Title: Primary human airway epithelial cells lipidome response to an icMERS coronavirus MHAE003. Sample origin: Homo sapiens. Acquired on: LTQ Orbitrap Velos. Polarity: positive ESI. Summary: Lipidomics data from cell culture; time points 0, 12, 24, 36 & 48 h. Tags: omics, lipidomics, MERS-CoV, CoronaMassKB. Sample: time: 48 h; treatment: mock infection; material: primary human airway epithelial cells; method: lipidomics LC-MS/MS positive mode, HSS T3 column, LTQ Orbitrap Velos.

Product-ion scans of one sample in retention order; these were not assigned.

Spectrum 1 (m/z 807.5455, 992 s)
MZ | 647.4265 | 563.3691 | 665.4367 | 731.4837 | 749.4946 | 581.3798 | 629.4151 | 591.3620 | 545.3552 | 675.4197
INTENSITY | 1.000 | 0.304 | 0.263 | 0.137 | 0.111 | 0.055 | 0.040 | 0.034 | 0.031 | 0.027

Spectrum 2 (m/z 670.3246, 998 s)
MZ | 653.3776 | 607.4051 | 635.4034 | 652.6190 | 557.5847 | 651.7219 | 614.3966 | 654.0394 | 610.4983 | 593.3857
INTENSITY | 1.000 | 0.536 | 0.307 | 0.157 | 0.069 | 0.059 | 0.056 | 0.051 | 0.046 | 0.040

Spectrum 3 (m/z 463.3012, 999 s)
MZ | 405.2910 | 445.4021 | 370.8182 | 446.3693 | 376.4001 | 444.4158 | 406.1901 | 403.3412 | 407.3282 | 431.3855
INTENSITY | 1.000 | 0.380 | 0.210 | 0.177 | 0.167 | 0.104 | 0.063 | 0.062 | 0.057 | 0.050

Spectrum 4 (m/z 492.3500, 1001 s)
MZ | 363.2729 | 364.2765 | 303.1809 | 405.2480 | 375.2499 | 418.2220 | 140.1428 | 116.1066 | 380.2743 | 379.2666
INTENSITY | 1.000 | 0.512 | 0.285 | 0.211 | 0.185 | 0.123 | 0.111 | 0.107 | 0.102 | 0.100

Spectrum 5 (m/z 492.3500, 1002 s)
MZ | 405.2768 | 363.2679 | 474.3837 | 364.2682 | 379.3307 | 380.3201 | 483.7730 | 475.2959 | 473.3552 | 394.3438
INTENSITY | 1.000 | 0.540 | 0.212 | 0.208 | 0.110 | 0.102 | 0.078 | 0.066 | 0.040 | 0.037

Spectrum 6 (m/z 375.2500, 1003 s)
MZ | 291.1935 | 375.2504 | 207.1362 | 318.1805 | 274.1669 | 259.1435 | 332.2325 | 234.1230 | 190.1096 | 255.2312
INTENSITY | 1.000 | 0.325 | 0.088 | 0.084 | 0.051 | 0.049 | 0.036 | 0.034 | 0.027 | 0.026

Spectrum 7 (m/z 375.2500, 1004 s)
MZ | 291.2043 | 274.1915 | 259.1508 | 318.2086 | 317.2149 | 357.2849 | 292.1404 | 331.2417 | 255.2815 | 217.0910
INTENSITY | 1.000 | 0.687 | 0.310 | 0.224 | 0.169 | 0.116 | 0.085 | 0.069 | 0.053 | 0.041

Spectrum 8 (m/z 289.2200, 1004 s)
MZ | 271.2126 | 233.1685 | 165.1324 | 215.1783 | 261.1971 | 243.2218 | 205.2314 | 229.1794 | 253.2502 | 231.2034
INTENSITY | 1.000 | 0.230 | 0.210 | 0.130 | 0.123 | 0.118 | 0.089 | 0.087 | 0.081 | 0.080

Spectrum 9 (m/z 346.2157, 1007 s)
MZ | 207.1378 | 311.2021 | 328.2965 | 233.2306 | 329.2427 | 207.9831 | 290.2625 | 205.0092 | 206.1621
INTENSITY | 1.000 | 0.785 | 0.140 | 0.126 | 0.057 | 0.040 | 0.028 | 0.025 | 0.021

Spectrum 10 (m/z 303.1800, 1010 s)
MZ | 246.8395 | 285.2219 | 219.1247 | 257.1523 | 135.0595 | 201.1744 | 233.2082 | 220.0531 | 275.2968 | 243.2556
INTENSITY | 1.000 | 0.521 | 0.194 | 0.110 | 0.101 | 0.074 | 0.072 | 0.067 | 0.046 | 0.045

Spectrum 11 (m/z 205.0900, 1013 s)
MZ | 135.0585 | 149.0818 | 163.1625 | 109.0807 | 187.1182 | 121.1185 | 159.0122 | 177.0874 | 131.0593 | 200.1302
INTENSITY | 1.000 | 0.253 | 0.203 | 0.080 | 0.075 | 0.066 | 0.061 | 0.058 | 0.040 | 0.039

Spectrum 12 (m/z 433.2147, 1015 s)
MZ | 415.2325 | 105.0550 | 309.2144 | 313.1397 | 193.1271 | 416.3242 | 309.9666 | 377.3269 | 311.2107
INTENSITY | 1.000 | 0.500 | 0.397 | 0.098 | 0.086 | 0.026 | 0.023 | 0.021 | 0.021

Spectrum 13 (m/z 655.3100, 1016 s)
MZ | 599.3103 | 598.4016 | 543.3030 | 542.3136 | 597.5130 | 600.1617 | 580.3656 | 369.2111
INTENSITY | 1.000 | 0.286 | 0.111 | 0.055 | 0.047 | 0.042 | 0.029 | 0.022

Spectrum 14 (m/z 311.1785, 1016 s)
MZ | 207.1112 | 233.1199 | 293.2487 | 181.0770 | 255.1504 | 265.2731 | 167.0615 | 117.0461 | 205.0820 | 105.0334
INTENSITY | 1.000 | 0.505 | 0.491 | 0.268 | 0.234 | 0.108 | 0.101 | 0.086 | 0.080 | 0.074

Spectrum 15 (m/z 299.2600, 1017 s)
MZ | 281.2262 | 282.2460 | 271.2731 | 253.1851 | 263.3211 | 264.2675 | 243.1566 | 221.0984 | 135.1217 | 215.1989
INTENSITY | 1.000 | 0.408 | 0.243 | 0.231 | 0.221 | 0.189 | 0.162 | 0.150 | 0.100 | 0.088

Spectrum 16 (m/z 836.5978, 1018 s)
MZ | 647.4263 | 563.3680 | 665.4370 | 731.4827 | 361.2496 | 749.4952 | 581.3795 | 591.3662 | 325.2714 | 629.4126
INTENSITY | 1.000 | 0.465 | 0.227 | 0.130 | 0.125 | 0.081 | 0.062 | 0.039 | 0.037 | 0.032

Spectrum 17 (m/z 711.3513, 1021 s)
MZ | 653.2794 | 693.5648 | 703.2441 | 694.6428 | 692.6299 | 581.6169 | 651.5880 | 679.4854 | 582.7090 | 599.5832
INTENSITY | 1.000 | 0.950 | 0.467 | 0.466 | 0.261 | 0.236 | 0.219 | 0.213 | 0.196 | 0.193

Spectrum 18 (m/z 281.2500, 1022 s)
MZ | 263.2026 | 245.2140 | 235.2073 | 155.1256 | 264.1213 | 223.2646 | 123.1428 | 109.1058 | 207.1232 | 137.0501
INTENSITY | 1.000 | 0.258 | 0.147 | 0.086 | 0.082 | 0.060 | 0.039 | 0.038 | 0.037 | 0.035

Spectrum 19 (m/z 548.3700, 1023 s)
MZ | 103.0388 | 104.0422 | 165.0909 | 279.2217 | 278.2185 | 121.0644 | 105.0430 | 166.0937 | 147.0651 | 210.1193
INTENSITY | 1.000 | 0.265 | 0.154 | 0.143 | 0.117 | 0.115 | 0.109 | 0.079 | 0.075 | 0.071

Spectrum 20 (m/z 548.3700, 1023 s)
MZ | 418.2321 | 530.4470 | 419.2024 | 417.3983 | 531.4894 | 235.1537 | 278.2753 | 236.1365 | 277.2662 | 165.1036
INTENSITY | 1.000 | 0.596 | 0.524 | 0.456 | 0.384 | 0.218 | 0.205 | 0.161 | 0.117 | 0.110

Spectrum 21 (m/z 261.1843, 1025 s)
MZ | 177.1033 | 243.1685 | 149.0751 | 163.1114 | 205.1485 | 191.1449 | 135.0333 | 139.0821 | 201.1922 | 203.2116
INTENSITY | 1.000 | 0.903 | 0.670 | 0.632 | 0.493 | 0.481 | 0.354 | 0.147 | 0.136 | 0.121

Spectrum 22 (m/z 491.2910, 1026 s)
MZ | 473.3184 | 417.2622 | 435.3680 | 455.3503 | 419.3534 | 363.3623 | 474.3537
INTENSITY | 1.000 | 0.252 | 0.201 | 0.174 | 0.033 | 0.029 | 0.025

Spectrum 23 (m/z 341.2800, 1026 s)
MZ | 183.1804 | 138.1386 | 281.2934 | 323.2082 | 299.2112 | 285.1165 | 214.1778 | 284.1940 | 82.0818 | 126.0400
INTENSITY | 1.000 | 0.319 | 0.157 | 0.141 | 0.138 | 0.133 | 0.121 | 0.048 | 0.047 | 0.045

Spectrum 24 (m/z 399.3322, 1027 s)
MZ | 341.3050 | 299.2148 | 381.3291 | 255.1245 | 339.3906 | 199.0496 | 343.3257 | 382.4416 | 273.2746 | 380.3257
INTENSITY | 1.000 | 0.739 | 0.279 | 0.102 | 0.097 | 0.093 | 0.043 | 0.032 | 0.031 | 0.029

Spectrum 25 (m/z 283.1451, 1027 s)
MZ | 265.2279 | 227.0273 | 247.2008 | 123.0705 | 99.0220 | 137.0658 | 177.1637 | 109.0800 | 223.1877 | 163.1860
INTENSITY | 1.000 | 0.497 | 0.493 | 0.150 | 0.095 | 0.095 | 0.080 | 0.060 | 0.055 | 0.053

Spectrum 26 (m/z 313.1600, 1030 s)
MZ | 295.1641 | 217.1977 | 257.0233 | 149.0298 | 193.2274 | 235.1917 | 91.0509 | 191.1880 | 207.2383 | 209.1017
INTENSITY | 1.000 | 0.567 | 0.534 | 0.264 | 0.221 | 0.182 | 0.157 | 0.051 | 0.050 | 0.044

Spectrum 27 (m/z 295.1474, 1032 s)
MZ | 217.0954 | 277.2904 | 91.1104 | 259.1849 | 278.2299 | 249.2498 | 179.2277 | 235.2234 | 223.2655 | 167.1470
INTENSITY | 1.000 | 0.326 | 0.149 | 0.067 | 0.035 | 0.034 | 0.030 | 0.029 | 0.023 | 0.021

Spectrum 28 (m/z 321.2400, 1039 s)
MZ | 303.2677 | 285.2543 | 265.1654 | 263.2855 | 237.1659 | 151.1286 | 123.0507 | 181.1117 | 219.1138 | 165.0777
INTENSITY | 1.000 | 0.143 | 0.120 | 0.113 | 0.111 | 0.103 | 0.087 | 0.084 | 0.078 | 0.076

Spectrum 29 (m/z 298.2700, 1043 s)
MZ | 281.1526 | 280.2252 | 270.2456 | 263.0635 | 245.2219 | 220.0438 | 240.1306 | 218.9641 | 262.2823 | 181.0306
INTENSITY | 1.000 | 0.813 | 0.542 | 0.247 | 0.115 | 0.086 | 0.060 | 0.060 | 0.037 | 0.035

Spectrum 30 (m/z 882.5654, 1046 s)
MZ | 581.5798 | 782.6034 | 467.5234 | 499.3719 | 668.5464 | 750.6257 | 298.2159 | 385.3069 | 184.1479 | 585.3942
INTENSITY | 1.000 | 0.492 | 0.322 | 0.232 | 0.215 | 0.205 | 0.196 | 0.125 | 0.061 | 0.051

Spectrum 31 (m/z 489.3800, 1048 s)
MZ | 377.3387 | 471.4059 | 335.3375 | 472.4128 | 474.4439 | 233.1566 | 378.1878 | 383.2880 | 369.2703 | 417.4783
INTENSITY | 1.000 | 0.129 | 0.073 | 0.054 | 0.051 | 0.044 | 0.033 | 0.030 | 0.029 | 0.028

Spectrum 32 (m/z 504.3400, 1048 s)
MZ | 374.1083 | 375.0924 | 373.1683 | 486.3455 | 487.3051 | 209.0637 | 235.1028 | 210.0962 | 236.0981 | 375.7979
INTENSITY | 1.000 | 0.526 | 0.414 | 0.286 | 0.268 | 0.074 | 0.064 | 0.063 | 0.048 | 0.046

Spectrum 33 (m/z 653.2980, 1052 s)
MZ | 597.3355 | 635.4053 | 541.2729 | 579.3574 | 581.3597 | 598.1089
INTENSITY | 1.000 | 0.430 | 0.187 | 0.140 | 0.103 | 0.054

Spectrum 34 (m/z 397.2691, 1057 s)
MZ | 379.3277 | 275.2286 | 271.1790 | 341.2744 | 337.3011 | 231.2519 | 380.2566 | 378.3708 | 361.4270 | 323.2760
INTENSITY | 1.000 | 0.398 | 0.364 | 0.311 | 0.255 | 0.149 | 0.137 | 0.134 | 0.129 | 0.120

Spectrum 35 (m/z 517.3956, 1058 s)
MZ | 431.3356 | 517.3957 | 487.3976 | 363.2729 | 461.3333 | 388.2808 | 364.2808 | 444.3423 | 461.1839 | 390.2964
INTENSITY | 1.000 | 0.895 | 0.113 | 0.102 | 0.100 | 0.072 | 0.032 | 0.031 | 0.029 | 0.028

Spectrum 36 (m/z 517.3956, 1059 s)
MZ | 431.4203 | 487.5230 | 461.4173 | 364.3445 | 499.4164 | 362.3639 | 390.3256 | 432.0990 | 363.3501 | 430.4644
INTENSITY | 1.000 | 0.469 | 0.259 | 0.240 | 0.099 | 0.065 | 0.049 | 0.045 | 0.043 | 0.029

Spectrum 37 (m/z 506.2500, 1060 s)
MZ | 489.2928 | 419.3119 | 488.4085 | 265.2150 | 376.1971 | 487.5365 | 394.3993 | 471.4028 | 418.4080 | 377.2603
INTENSITY | 1.000 | 0.903 | 0.603 | 0.201 | 0.146 | 0.122 | 0.107 | 0.104 | 0.084 | 0.081

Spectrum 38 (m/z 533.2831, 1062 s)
MZ | 194.9142 | 515.4132 | 516.3999 | 339.2920 | 413.2236 | 473.3128 | 420.2828 | 475.3842 | 421.3843 | 514.5848
INTENSITY | 1.000 | 0.638 | 0.244 | 0.126 | 0.103 | 0.095 | 0.088 | 0.082 | 0.081 | 0.070

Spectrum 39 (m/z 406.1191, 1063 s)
MZ | 304.1924 | 388.3474 | 303.1756 | 387.4030 | 376.2832 | 375.2830 | 334.9114 | 389.3511 | 371.2242 | 251.2206
INTENSITY | 1.000 | 0.835 | 0.815 | 0.636 | 0.449 | 0.311 | 0.249 | 0.211 | 0.201 | 0.153

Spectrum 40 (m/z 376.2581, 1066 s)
MZ | 358.3072 | 293.2727 | 302.2859 | 359.1854 | 298.1635 | 330.3124 | 320.1764 | 361.3300 | 292.3091 | 341.2670
INTENSITY | 1.000 | 0.528 | 0.266 | 0.242 | 0.210 | 0.135 | 0.122 | 0.101 | 0.091 | 0.086

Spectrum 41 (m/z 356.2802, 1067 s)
MZ | 268.2428 | 338.3591 | 339.2889 | 227.1734 | 320.3224 | 341.2904 | 269.0853 | 281.1697 | 300.3092 | 282.2954
INTENSITY | 1.000 | 0.207 | 0.198 | 0.075 | 0.071 | 0.067 | 0.064 | 0.060 | 0.058 | 0.051

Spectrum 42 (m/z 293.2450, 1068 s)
MZ | 275.2242 | 257.2280 | 221.2292 | 237.2003 | 109.1405 | 251.2695 | 209.2319 | 123.0951 | 167.1453 | 265.2620
INTENSITY | 1.000 | 0.201 | 0.189 | 0.113 | 0.089 | 0.087 | 0.087 | 0.077 | 0.073 | 0.073

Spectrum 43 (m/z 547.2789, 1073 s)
MZ | 461.3821 | 349.2576 | 435.3183 | 103.0387 | 393.3195 | 133.0855 | 165.0906 | 121.0645 | 291.2314 | 379.2556
INTENSITY | 1.000 | 0.459 | 0.208 | 0.194 | 0.099 | 0.093 | 0.058 | 0.053 | 0.042 | 0.033

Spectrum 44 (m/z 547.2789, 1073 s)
MZ | 461.4252 | 529.4224 | 435.3499 | 530.4020 | 349.2823 | 417.2101 | 460.4500 | 517.4643 | 528.5036 | 282.1546
INTENSITY | 1.000 | 0.541 | 0.379 | 0.347 | 0.260 | 0.082 | 0.058 | 0.054 | 0.040 | 0.030

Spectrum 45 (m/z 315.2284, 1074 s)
MZ | 195.1084 | 297.1797 | 219.1356 | 117.0355 | 193.0658 | 237.1695 | 233.1332 | 209.1336 | 287.0167 | 259.3114
INTENSITY | 1.000 | 0.587 | 0.262 | 0.217 | 0.115 | 0.113 | 0.087 | 0.057 | 0.050 | 0.046

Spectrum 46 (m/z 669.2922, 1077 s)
MZ | 613.3072 | 621.3192 | 565.2956 | 651.5079 | 595.4150 | 652.4097 | 557.3256 | 539.2800 | 609.5281 | 501.1897
INTENSITY | 1.000 | 0.705 | 0.381 | 0.232 | 0.165 | 0.160 | 0.098 | 0.077 | 0.063 | 0.061

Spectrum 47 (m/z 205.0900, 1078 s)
MZ | 135.0857 | 149.1892 | 187.2281 | 163.1789 | 177.2068 | 121.1627 | 146.9640 | 145.1398 | 159.1924 | 63.0287
INTENSITY | 1.000 | 0.607 | 0.495 | 0.421 | 0.191 | 0.162 | 0.123 | 0.121 | 0.046 | 0.040

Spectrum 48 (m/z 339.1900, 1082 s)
MZ | 283.1896 | 321.2889 | 217.1813 | 189.1236 | 265.2659 | 149.0648 | 247.2733 | 281.2033 | 175.0888 | 293.2914
INTENSITY | 1.000 | 0.451 | 0.174 | 0.080 | 0.070 | 0.040 | 0.037 | 0.037 | 0.036 | 0.035

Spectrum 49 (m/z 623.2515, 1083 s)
MZ | 567.1898 | 623.2518 | 393.0854 | 449.1481 | 525.1795 | 175.1113 | 255.0775 | 369.1818 | 313.1194 | 581.2415
INTENSITY | 1.000 | 0.420 | 0.298 | 0.156 | 0.152 | 0.136 | 0.126 | 0.106 | 0.086 | 0.086

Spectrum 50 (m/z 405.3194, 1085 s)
MZ | 303.1371 | 251.2112 | 387.2817 | 375.2971 | 390.3253 | 333.4062 | 331.2653 | 279.0994 | 388.2403 | 304.1343
INTENSITY | 1.000 | 0.984 | 0.819 | 0.778 | 0.337 | 0.293 | 0.239 | 0.123 | 0.121 | 0.117

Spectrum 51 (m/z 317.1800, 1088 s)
MZ | 118.0470 | 117.1017 | 299.2060 | 119.0071 | 194.0917 | 195.0815 | 193.1512 | 196.0842 | 261.1691 | 298.2601
INTENSITY | 1.000 | 0.928 | 0.268 | 0.246 | 0.177 | 0.153 | 0.067 | 0.054 | 0.051 | 0.047

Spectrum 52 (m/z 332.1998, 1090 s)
MZ | 314.2771 | 315.1946 | 296.2566 | 210.2435 | 276.2686 | 204.1302 | 286.3250 | 203.1606 | 297.2271 | 248.2917
INTENSITY | 1.000 | 0.709 | 0.416 | 0.322 | 0.215 | 0.150 | 0.130 | 0.116 | 0.115 | 0.113

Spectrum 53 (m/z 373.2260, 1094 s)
MZ | 355.3385 | 317.2000 | 269.2165 | 295.1870 | 193.1459 | 356.3618 | 327.2668 | 345.3243 | 313.3814 | 233.0863
INTENSITY | 1.000 | 0.521 | 0.252 | 0.245 | 0.200 | 0.140 | 0.104 | 0.102 | 0.096 | 0.084

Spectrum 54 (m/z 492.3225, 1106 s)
MZ | 475.3397 | 380.2689 | 474.5441 | 392.8124 | 379.3019 | 483.8091 | 419.0626 | 473.5200
INTENSITY | 1.000 | 0.177 | 0.140 | 0.137 | 0.135 | 0.036 | 0.028 | 0.021

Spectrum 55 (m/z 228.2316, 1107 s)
MZ | 210.2328 | 211.2492 | 193.1314 | 192.2018 | 168.1049 | 175.1284 | 169.1322 | 126.0990 | 186.1751 | 128.1649
INTENSITY | 1.000 | 0.375 | 0.246 | 0.245 | 0.231 | 0.208 | 0.158 | 0.133 | 0.133 | 0.124

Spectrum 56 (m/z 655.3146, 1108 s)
MZ | 599.2523 | 543.1891 | 369.1816 | 655.3144 | 313.1194 | 517.3484 | 487.1270 | 283.1085 | 181.0255 | 611.3249
INTENSITY | 1.000 | 0.888 | 0.441 | 0.371 | 0.230 | 0.212 | 0.099 | 0.088 | 0.079 | 0.069

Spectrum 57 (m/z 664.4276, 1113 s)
MZ | 664.4208 | 133.0853 | 115.0750 | 184.0721 | 580.3661 | 277.2151 | 551.4044 | 100.1121 | 140.1430 | 523.2938
INTENSITY | 1.000 | 0.223 | 0.129 | 0.128 | 0.123 | 0.109 | 0.083 | 0.065 | 0.060 | 0.057

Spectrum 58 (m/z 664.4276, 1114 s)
MZ | 647.4969 | 646.5557 | 551.5128 | 552.5387 | 606.4883 | 645.6947 | 632.5742 | 601.3877 | 535.5239 | 523.4906
INTENSITY | 1.000 | 0.771 | 0.676 | 0.420 | 0.313 | 0.150 | 0.149 | 0.147 | 0.125 | 0.115

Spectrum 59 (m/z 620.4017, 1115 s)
MZ | 603.4929 | 602.4935 | 508.5259 | 562.2505 | 535.3767 | 546.5860 | 560.3847 | 427.4156 | 507.5006 | 469.4769
INTENSITY | 1.000 | 0.420 | 0.320 | 0.174 | 0.171 | 0.112 | 0.093 | 0.087 | 0.077 | 0.076

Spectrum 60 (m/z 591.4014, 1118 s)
MZ | 533.3707 | 574.5729 | 573.5421 | 478.4977 | 532.4975 | 479.4891 | 531.3018 | 484.5299 | 559.3869 | 582.8864
INTENSITY | 1.000 | 0.169 | 0.104 | 0.052 | 0.049 | 0.044 | 0.042 | 0.024 | 0.023 | 0.020

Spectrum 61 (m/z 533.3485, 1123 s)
MZ | 515.4910 | 516.4821 | 473.3276 | 475.5176 | 413.4119 | 477.4009 | 457.4428 | 441.2843 | 459.4661 | 195.1354
INTENSITY | 1.000 | 0.395 | 0.361 | 0.261 | 0.256 | 0.252 | 0.164 | 0.148 | 0.147 | 0.118

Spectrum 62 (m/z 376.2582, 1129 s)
MZ | 358.2043 | 293.2325 | 292.2289 | 302.2013 | 359.1836 | 357.3570 | 291.2542 | 320.2793 | 105.0269 | 274.2192
INTENSITY | 1.000 | 0.552 | 0.320 | 0.244 | 0.188 | 0.167 | 0.124 | 0.118 | 0.060 | 0.056

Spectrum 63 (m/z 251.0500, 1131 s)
MZ | 233.1967 | 154.1912 | 232.1741 | 193.2140 | 234.0491 | 194.1651 | 167.2159 | 139.1022 | 215.0203 | 137.0575
INTENSITY | 1.000 | 0.460 | 0.156 | 0.143 | 0.139 | 0.111 | 0.094 | 0.089 | 0.086 | 0.084

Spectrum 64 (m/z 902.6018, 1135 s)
MZ | 885.7618 | 255.2320 | 885.1422 | 886.4355 | 255.9037 | 631.5109
INTENSITY | 1.000 | 0.387 | 0.100 | 0.033 | 0.031 | 0.028

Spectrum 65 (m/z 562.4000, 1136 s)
MZ | 544.4803 | 545.4719 | 553.3294 | 450.4293 | 432.9847 | 298.2946 | 543.6075 | 449.5291 | 423.3995 | 541.3920
INTENSITY | 1.000 | 0.479 | 0.460 | 0.376 | 0.342 | 0.221 | 0.171 | 0.158 | 0.146 | 0.131

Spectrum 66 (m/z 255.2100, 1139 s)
MZ | 199.1496 | 237.2033 | 145.0588 | 185.0996 | 195.1398 | 171.1034 | 213.1402 | 131.0436 | 159.1809 | 227.1617
INTENSITY | 1.000 | 0.605 | 0.298 | 0.258 | 0.242 | 0.216 | 0.185 | 0.170 | 0.165 | 0.137

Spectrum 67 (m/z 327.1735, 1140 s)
MZ | 249.1126 | 309.2126 | 221.1060 | 223.1256 | 105.0347 | 207.1187 | 183.1028 | 209.1109 | 233.1261 | 231.0840
INTENSITY | 1.000 | 0.611 | 0.362 | 0.282 | 0.269 | 0.245 | 0.226 | 0.171 | 0.150 | 0.147

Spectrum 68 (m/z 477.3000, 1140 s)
MZ | 421.2275 | 420.2816 | 365.2384 | 364.2483 | 459.4500 | 419.2513 | 421.9980 | 458.5400 | 460.4500
INTENSITY | 1.000 | 0.448 | 0.135 | 0.103 | 0.099 | 0.094 | 0.056 | 0.025 | 0.023

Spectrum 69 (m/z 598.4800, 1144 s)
MZ | 581.3514 | 580.4692 | 542.2904 | 543.3049 | 538.3751 | 540.4730 | 291.2702 | 476.7701 | 273.2946 | 487.5726
INTENSITY | 1.000 | 0.648 | 0.568 | 0.284 | 0.198 | 0.190 | 0.164 | 0.162 | 0.154 | 0.130

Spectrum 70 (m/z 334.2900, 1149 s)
MZ | 131.0443 | 316.3675 | 296.2440 | 317.2931 | 95.1190 | 233.2697 | 278.3398 | 137.0951 | 111.0758 | 123.1660
INTENSITY | 1.000 | 0.317 | 0.067 | 0.058 | 0.058 | 0.054 | 0.054 | 0.049 | 0.041 | 0.040

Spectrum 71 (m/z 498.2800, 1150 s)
MZ | 441.3249 | 442.3178 | 480.4388 | 184.0939 | 479.4531 | 185.0753 | 412.4356 | 443.2010 | 186.0547
INTENSITY | 1.000 | 0.407 | 0.146 | 0.133 | 0.080 | 0.055 | 0.022 | 0.021 | 0.021

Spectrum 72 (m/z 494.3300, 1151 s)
MZ | 477.3589 | 476.4026 | 353.3743 | 475.7261 | 436.2932 | 459.3272 | 434.3078 | 184.1557 | 458.4197 | 462.4392
INTENSITY | 1.000 | 0.545 | 0.130 | 0.087 | 0.042 | 0.042 | 0.038 | 0.029 | 0.026 | 0.025

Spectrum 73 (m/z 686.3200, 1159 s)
MZ | 669.3338 | 613.3740 | 431.1522 | 623.4374 | 621.4440 | 429.1179 | 430.1478 | 630.4717 | 573.5363 | 574.5495
INTENSITY | 1.000 | 0.192 | 0.136 | 0.124 | 0.093 | 0.066 | 0.044 | 0.030 | 0.028 | 0.028

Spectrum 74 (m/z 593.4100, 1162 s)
MZ | 535.4378 | 575.4116 | 534.4407 | 533.4442 | 576.4233 | 584.7479 | 537.3938 | 561.5047 | 255.2815 | 481.4679
INTENSITY | 1.000 | 0.304 | 0.163 | 0.108 | 0.096 | 0.084 | 0.070 | 0.058 | 0.058 | 0.046

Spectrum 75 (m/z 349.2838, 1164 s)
MZ | 331.2552 | 150.9597 | 291.2048 | 293.2697 | 303.3354 | 123.1070 | 313.3449 | 165.0952 | 125.1443 | 189.2161
INTENSITY | 1.000 | 0.165 | 0.158 | 0.137 | 0.134 | 0.083 | 0.075 | 0.074 | 0.069 | 0.067

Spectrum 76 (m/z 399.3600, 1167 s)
MZ | 296.3481 | 299.1491 | 381.3402 | 255.1109 | 296.9545 | 341.2464 | 199.1295 | 343.2657 | 339.2731 | 399.3633
INTENSITY | 1.000 | 0.424 | 0.272 | 0.086 | 0.085 | 0.060 | 0.058 | 0.050 | 0.039 | 0.038

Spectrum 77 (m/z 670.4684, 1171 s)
MZ | 653.4229 | 652.5674 | 622.5280 | 614.2917 | 196.1499 | 557.4453 | 195.0306 | 558.4950 | 611.4756 | 612.6870
INTENSITY | 1.000 | 0.440 | 0.394 | 0.307 | 0.286 | 0.181 | 0.169 | 0.153 | 0.093 | 0.081

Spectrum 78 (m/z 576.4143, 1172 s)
MZ | 559.5275 | 558.4755 | 391.4138 | 463.4901 | 464.3912 | 477.5257 | 436.4993 | 557.5479 | 476.3799 | 517.4176
INTENSITY | 1.000 | 0.914 | 0.833 | 0.653 | 0.572 | 0.477 | 0.383 | 0.196 | 0.187 | 0.173

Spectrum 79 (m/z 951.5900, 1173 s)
MZ | 364.1738 | 363.1704 | 365.1770 | 420.2365 | 307.1081 | 419.2327 | 308.1109 | 421.2401 | 519.2603 | 251.0468
INTENSITY | 1.000 | 0.935 | 0.305 | 0.286 | 0.231 | 0.185 | 0.177 | 0.096 | 0.058 | 0.052

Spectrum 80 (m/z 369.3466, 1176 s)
MZ | 351.2750 | 309.1924 | 327.2386 | 313.1118 | 352.3592 | 197.2080 | 247.0594 | 323.3772 | 291.3167 | 333.2704
INTENSITY | 1.000 | 0.329 | 0.219 | 0.138 | 0.126 | 0.107 | 0.104 | 0.101 | 0.079 | 0.063

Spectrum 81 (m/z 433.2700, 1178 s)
MZ | 265.1823 | 168.9885 | 415.3423 | 377.0076 | 416.2997 | 247.1988 | 320.8841 | 191.1303 | 375.3855 | 279.2600
INTENSITY | 1.000 | 0.846 | 0.742 | 0.164 | 0.148 | 0.132 | 0.114 | 0.096 | 0.077 | 0.068

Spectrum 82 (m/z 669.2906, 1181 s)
MZ | 621.3576 | 651.5449 | 195.0258 | 595.3303 | 613.3193 | 557.5235 | 609.4984 | 653.5940 | 611.4221 | 652.5049
INTENSITY | 1.000 | 0.159 | 0.153 | 0.124 | 0.098 | 0.079 | 0.051 | 0.051 | 0.049 | 0.047

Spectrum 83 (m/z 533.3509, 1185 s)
MZ | 515.3658 | 477.3413 | 516.3990 | 255.2737 | 473.3564 | 413.3167 | 524.9741 | 501.2749 | 475.4450 | 421.4164
INTENSITY | 1.000 | 0.567 | 0.522 | 0.455 | 0.226 | 0.217 | 0.192 | 0.152 | 0.151 | 0.143

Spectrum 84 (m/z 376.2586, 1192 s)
MZ | 358.2173 | 293.1666 | 359.2961 | 302.2143 | 330.0948 | 317.9523 | 320.1566 | 209.0595 | 250.1029 | 340.2425
INTENSITY | 1.000 | 0.326 | 0.299 | 0.231 | 0.105 | 0.094 | 0.069 | 0.065 | 0.057 | 0.056

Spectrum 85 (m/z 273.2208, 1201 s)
MZ | 255.2021 | 245.2355 | 217.1407 | 147.0831 | 203.1654 | 149.0925 | 231.1542 | 163.1534 | 167.0974 | 189.1214
INTENSITY | 1.000 | 0.540 | 0.134 | 0.131 | 0.075 | 0.073 | 0.071 | 0.066 | 0.064 | 0.063

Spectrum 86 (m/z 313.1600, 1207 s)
MZ | 105.0760 | 295.2516 | 285.3311 | 235.2367 | 193.1669 | 209.1393 | 207.2616 | 217.1594 | 294.3379 | 91.1221
INTENSITY | 1.000 | 0.496 | 0.433 | 0.407 | 0.367 | 0.299 | 0.134 | 0.104 | 0.094 | 0.082

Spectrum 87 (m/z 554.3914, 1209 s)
MZ | 184.0728 | 104.1068 | 124.9996 | 314.1357 | 181.0255 | 354.2992 | 131.0698 | 120.9659 | 391.2834 | 164.0080
INTENSITY | 1.000 | 0.816 | 0.334 | 0.210 | 0.151 | 0.106 | 0.054 | 0.053 | 0.050 | 0.043

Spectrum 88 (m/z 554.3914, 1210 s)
MZ | 496.4490 | 537.4762 | 536.4987 | 511.3114 | 354.2845 | 314.1484 | 481.4486 | 535.6910 | 495.5268 | 497.2708
INTENSITY | 1.000 | 0.323 | 0.310 | 0.273 | 0.162 | 0.145 | 0.104 | 0.088 | 0.079 | 0.065

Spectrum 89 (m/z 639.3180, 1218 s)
MZ | 611.3249 | 369.1819 | 583.2090 | 255.2313 | 256.2349 | 313.1196 | 555.2628 | 583.2854 | 353.1544 | 181.0258
INTENSITY | 1.000 | 0.307 | 0.141 | 0.141 | 0.100 | 0.061 | 0.060 | 0.052 | 0.034 | 0.031

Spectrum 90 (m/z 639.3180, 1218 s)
MZ | 611.3959 | 583.3036 | 622.5552 | 621.5423 | 255.2313 | 369.2073 | 612.0074 | 519.2856 | 256.2135
INTENSITY | 1.000 | 0.456 | 0.210 | 0.093 | 0.056 | 0.053 | 0.049 | 0.029 | 0.029

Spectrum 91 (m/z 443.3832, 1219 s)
MZ | 425.3633 | 387.2501 | 204.1481 | 426.4593 | 220.0157 | 385.3562 | 323.2796 | 205.1315 | 203.2556 | 337.3366
INTENSITY | 1.000 | 0.318 | 0.184 | 0.172 | 0.167 | 0.165 | 0.164 | 0.130 | 0.115 | 0.114

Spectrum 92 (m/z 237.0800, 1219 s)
MZ | 195.0355 | 116.9678 | 134.9782 | 152.9887 | 105.0333
INTENSITY | 1.000 | 0.952 | 0.111 | 0.034 | 0.033

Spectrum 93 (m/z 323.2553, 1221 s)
MZ | 305.3510 | 287.2664 | 265.1800 | 123.0071 | 211.2367 | 97.0598 | 245.2057 | 239.2363 | 219.1211 | 295.2867
INTENSITY | 1.000 | 0.175 | 0.164 | 0.161 | 0.151 | 0.114 | 0.102 | 0.098 | 0.095 | 0.078

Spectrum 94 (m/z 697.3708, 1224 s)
MZ | 611.3240 | 639.3185 | 577.5178 | 697.3805 | 599.4985 | 369.1809 | 669.3782 | 140.1436 | 637.5108 | 123.1167
INTENSITY | 1.000 | 0.108 | 0.101 | 0.060 | 0.049 | 0.048 | 0.047 | 0.029 | 0.024 | 0.023

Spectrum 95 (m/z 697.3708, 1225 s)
MZ | 669.4814 | 639.3895 | 611.4827 | 599.7319 | 679.6981 | 637.5654 | 680.5612 | 577.5801 | 640.3431
INTENSITY | 1.000 | 0.672 | 0.146 | 0.075 | 0.064 | 0.033 | 0.032 | 0.021 | 0.021

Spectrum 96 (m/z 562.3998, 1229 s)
MZ | 544.4971 | 450.4274 | 392.0272 | 432.7475 | 545.4006 | 543.5389 | 504.5280 | 502.4957 | 475.4215 | 552.9222
INTENSITY | 1.000 | 0.867 | 0.491 | 0.406 | 0.375 | 0.338 | 0.256 | 0.246 | 0.224 | 0.212

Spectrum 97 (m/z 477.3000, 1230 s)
MZ | 421.2910 | 420.3022 | 364.2641 | 365.2633 | 459.3928 | 415.2920 | 433.2585 | 419.2140 | 416.2765 | 434.2809
INTENSITY | 1.000 | 0.371 | 0.223 | 0.132 | 0.112 | 0.079 | 0.058 | 0.055 | 0.051 | 0.046

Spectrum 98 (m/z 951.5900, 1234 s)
MZ | 363.1707 | 364.1740 | 365.1769 | 420.2369 | 307.1080 | 419.2329 | 308.1119 | 421.2396 | 251.0467 | 309.1135
INTENSITY | 1.000 | 0.983 | 0.358 | 0.310 | 0.246 | 0.244 | 0.180 | 0.120 | 0.048 | 0.045

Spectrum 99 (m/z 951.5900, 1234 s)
MZ | 476.3586 | 475.3664 | 420.2170 | 477.3661 | 364.1757 | 363.2991 | 419.2546 | 421.1799 | 365.1759 | 307.1547
INTENSITY | 1.000 | 0.604 | 0.596 | 0.581 | 0.559 | 0.527 | 0.455 | 0.272 | 0.181 | 0.128

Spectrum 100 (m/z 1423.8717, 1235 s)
MZ | 949.8756 | 948.7167 | 682.4092 | 1009.7382 | 595.5127 | 943.0092 | 947.6721 | 811.6887 | 583.3487 | 685.4829
INTENSITY | 1.000 | 0.817 | 0.412 | 0.374 | 0.335 | 0.264 | 0.229 | 0.194 | 0.175 | 0.168
